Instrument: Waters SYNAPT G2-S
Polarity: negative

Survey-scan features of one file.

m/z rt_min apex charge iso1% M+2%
385.985 0.97 2.7e2 - - -
245.012 0.99 4.1e3 - - -
477.125 0.99 1.8e3 - - -
216.098 0.99 1.5e3 - - -
419.118 0.99 1.3e3 - - -
219.991 0.99 1.2e3 - - -
402.991 0.99 1.1e3 - - -
306.920 0.99 9.6e2 - - -
206.997 0.99 6.6e2 - - -
576.999 0.99 3.7e2 - - -
180.033 1.00 1.3e3 - - -
303.083 1.00 7.3e2 - - -
331.067 1.00 5.9e2 - - -
191.001 1.00 4.3e2 - - -
369.066 1.00 3.9e2 - - -
138.970 1.00 2.3e2 - - -
281.028 1.02 3.9e3 - - -
611.044 1.02 2.0e3 - - -
297.002 1.02 1.4e3 - - -
141.019 1.02 1.4e3 - - -
150.041 1.02 7.0e2 - - -
102.056 1.02 6.9e2 - - -
406.963 1.02 6.6e2 - - -
403.099 1.02 6.4e2 - - -
179.020 1.02 6.1e2 - - -
184.985 1.02 6.0e2 - - -
399.937 1.02 5.7e2 - - -
417.035 1.02 4.0e2 - - -
470.093 1.04 3.2e3 - - -
455.086 1.04 3.2e3 - - -
233.012 1.04 3.2e3 - - -
622.173 1.04 2.2e3 - - -
170.045 1.04 2.1e3 - - -
418.109 1.04 2.0e3 - - -
477.088 1.04 1.5e3 - - -
144.066 1.04 1.2e3 - - -
145.014 1.04 1.1e3 - - -
195.032 1.04 8.3e2 - - -
254.066 1.04 7.4e2 - - -
234.009 1.04 7.3e2 - - -
